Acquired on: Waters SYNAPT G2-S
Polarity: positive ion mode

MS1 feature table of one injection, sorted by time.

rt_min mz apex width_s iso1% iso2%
4.98 196.912 3.9e2 54 - -
4.98 694.365 3.7e2 33 - -
4.98 135.992 3.6e2 65 - -
4.98 732.354 2.8e2 37 - -
5.12 130.966 1.2e3 173 - -
5.12 680.343 8.2e2 17 - -
5.12 156.042 5.5e2 111 - -
5.12 504.272 5.5e2 25 - -
5.12 604.339 5.0e2 53 - -
5.12 282.222 4.8e2 65 - -
5.12 101.940 4.4e2 62 - -
5.12 716.312 3.7e2 28 - -
5.12 103.956 2.6e2 25 - -
5.20 236.938 1.4e3 123 - -
5.20 158.961 1.1e3 160 - -
5.20 194.118 1.0e3 82 - -
5.20 223.907 7.1e2 143 - -
5.20 213.110 5.7e2 28 - -
5.20 314.085 5.3e2 106 - -
5.20 220.111 4.6e2 25 - -
5.20 521.298 3.0e2 53 - -
5.20 706.382 2.7e2 32 - -
5.20 110.008 2.7e2 40 - -
5.26 218.928 1.5e3 164 - -
5.26 117.935 9.9e2 173 - -
5.26 660.304 4.1e2 28 - -
5.26 623.321 3.8e2 28 - -
5.26 429.239 3.2e2 37 - -
5.34 112.956 1.1e3 178 - -
5.34 181.933 6.7e2 86 - -
5.34 586.386 3.5e2 20 - -
5.39 250.900 7.1e2 139 - -
5.39 838.393 4.7e2 25 - -
5.45 749.321 1.4e3 17 - -
5.45 145.104 4.5e2 28 - -
5.53 291.196 4.7e2 89 - -
5.53 843.412 3.6e2 24 - -
5.73 739.336 1.5e3 26 - -
5.82 762.383 1.3e3 38 - -
5.82 414.269 8.8e2 25 - -
5.94 823.382 1.4e3 25 - -
5.94 845.388 1.1e3 26 - -
6.02 787.399 1.5e3 42 - -
6.02 662.365 1.3e3 60 - -
6.02 685.352 1.3e3 33 - -
6.02 638.362 1.3e3 51 - -
6.02 668.336 1.1e3 29 - -
6.02 440.345 1.1e3 30 - -
6.08 691.365 1.5e3 47 - -
6.08 707.385 1.5e3 35 - -
6.08 813.370 1.5e3 30 - -
6.08 699.367 1.5e3 35 - -
6.08 836.377 1.5e3 42 - -
6.08 700.374 1.4e3 38 - -
6.08 839.433 1.2e3 25 - -
6.08 719.336 1.2e3 30 - -
6.08 821.385 1.1e3 26 - -
6.08 760.368 1.0e3 33 - -
6.17 425.326 1.4e3 46 - -
6.17 120.081 1.4e3 55 - -
6.17 832.437 1.3e3 39 - -
6.17 739.356 1.3e3 47 - -
6.17 104.070 1.1e3 30 - -
6.23 648.349 1.5e3 43 - -
6.23 517.387 1.3e3 21 - -
6.23 664.336 1.1e3 46 - -
6.31 767.400 1.1e3 39 - -
6.31 815.449 1.1e3 30 - -
6.37 635.307 1.4e3 34 - -
6.44 786.497 1.3e3 47 - -
6.44 792.540 1.3e3 42 - -
6.44 681.360 1.2e3 60 - -
6.44 495.249 1.1e3 42 - -
6.44 607.312 9.8e2 34 - -
6.52 601.482 1.5e3 37 - -
6.52 655.492 1.4e3 26 - -
6.52 717.525 1.4e3 106 - -
6.52 233.078 1.1e3 56 - -
6.52 585.487 1.0e3 42 - -
6.67 643.527 1.4e3 89 - -
6.67 652.381 8.1e2 98 - -
6.73 275.200 1.4e3 42 - -
6.73 793.556 1.4e3 118 - -
6.73 611.336 1.4e3 64 - -
6.73 417.225 1.3e3 42 - -
6.73 791.534 1.1e3 101 - -
6.73 845.520 1.1e3 47 - -
6.73 584.326 1.1e3 169 - -
6.73 597.487 1.0e3 38 - -
6.73 824.511 8.2e2 17 - -
6.81 381.260 1.1e3 56 - -
6.81 109.101 8.8e2 59 - -
6.81 848.500 7.8e2 30 - -
6.87 128.062 1.5e3 47 - -
6.87 429.300 1.3e3 35 - -
6.87 393.224 1.3e3 44 - -
6.87 291.158 1.1e3 72 - -
6.87 487.231 1.1e3 47 - -
6.87 667.527 1.1e3 51 - -
6.87 449.244 1.1e3 47 - -
6.87 161.132 1.0e3 51 - -
6.87 828.551 1.0e3 39 - -
6.87 485.288 9.4e2 21 - -
6.87 141.070 8.8e2 46 - -
6.87 405.188 7.9e2 30 - -
6.94 549.376 1.3e3 42 - -
6.94 375.214 1.3e3 47 - -
6.94 565.370 1.1e3 38 - -
6.94 417.188 1.0e3 38 - -
6.94 426.321 9.7e2 30 - -
6.94 118.065 8.3e2 37 - -
6.94 187.127 6.2e2 33 - -
7.02 529.349 7.7e2 55 - -
7.08 359.184 1.5e3 37 - -
7.08 298.983 1.5e3 85 - -
7.08 399.177 1.4e3 30 - -
7.08 531.364 9.2e2 52 - -
7.08 623.348 8.7e2 92 - -
7.16 471.238 1.4e3 89 - -
7.16 425.330 9.8e2 38 - -
7.16 373.198 7.5e2 59 - -
7.16 529.313 7.2e2 33 - -
7.16 829.546 6.5e2 76 - -
7.16 758.534 5.9e2 30 - -
7.16 655.491 5.1e2 30 - -
7.22 526.313 1.4e3 174 - -
7.22 313.273 1.2e3 106 - -
7.22 782.501 7.3e2 26 - -
7.31 261.132 1.5e3 38 - -
7.31 343.262 1.2e3 26 - -
7.31 189.163 1.2e3 21 - -
7.31 175.148 1.2e3 68 - -
7.31 203.179 1.1e3 47 - -
7.31 772.579 1.1e3 59 - -
7.31 301.075 1.1e3 80 - -
7.31 133.101 1.0e3 63 - -
7.31 826.525 8.6e2 26 - -
7.31 131.085 8.2e2 76 - -
7.31 263.162 8.0e2 29 - -
7.31 233.152 7.6e2 33 - -
7.31 277.141 7.4e2 16 - -
7.31 273.184 7.0e2 30 - -
7.31 135.117 5.9e2 26 - -
7.31 219.137 5.2e2 33 - -
7.37 329.171 1.3e3 25 - -
7.37 395.295 1.3e3 21 - -
7.37 786.489 1.1e3 25 71 -
7.37 391.208 9.0e2 38 - -
7.37 517.388 6.4e2 55 - -
7.37 681.360 6.0e2 64 - -
7.37 239.089 5.9e2 42 - -
7.43 275.162 9.6e2 55 - -
7.43 275.200 7.9e2 67 - -
7.43 846.511 6.7e2 37 - -
7.43 666.360 6.3e2 81 - -
7.51 461.290 7.1e2 42 - -
7.51 823.421 7.1e2 29 - -
7.51 171.099 6.2e2 59 - -
7.51 426.315 6.0e2 29 - -
7.51 137.964 5.7e2 55 - -
7.57 389.193 1.3e3 33 - -
7.57 343.190 1.0e3 50 - -
7.57 179.064 5.3e2 34 - -
7.57 845.506 5.3e2 26 - -
7.65 463.303 1.5e3 25 - -
7.65 221.152 9.0e2 50 - -
7.65 824.499 8.5e2 34 - -
7.65 810.490 6.7e2 38 - -
7.65 707.338 6.3e2 97 - -
7.65 828.493 4.6e2 38 - -
7.71 425.326 1.5e3 151 - -
7.71 357.204 6.9e2 29 - -
7.71 734.386 5.2e2 43 - -
7.80 171.119 1.3e3 50 - -
7.80 603.292 1.2e3 136 - -
7.80 218.157 1.1e3 21 - -
7.80 699.373 8.5e2 50 - -
7.80 787.522 8.5e2 29 - -
7.80 749.383 8.4e2 59 - -
7.80 293.172 7.4e2 33 - -
7.80 143.959 6.7e2 85 - -
7.80 624.316 6.5e2 38 - -
7.80 848.502 5.4e2 21 - -
7.80 345.167 5.2e2 21 - -
7.80 628.345 4.4e2 21 - -
7.86 718.539 1.3e3 33 - -
7.86 811.657 1.0e3 45 - -
7.86 825.511 6.0e2 38 - -
7.86 774.417 5.7e2 68 - -
7.86 403.208 5.0e2 33 - -
7.86 597.332 4.9e2 33 - -
7.92 840.566 1.4e3 67 - -
7.92 826.523 1.3e3 54 - -
7.92 565.312 1.1e3 161 - -
7.92 721.352 1.0e3 47 - -
7.92 839.572 8.5e2 34 - -
7.92 235.168 8.2e2 38 - -
7.92 806.495 8.0e2 123 - -
7.92 806.524 7.8e2 29 - -
7.92 426.325 6.1e2 52 - -
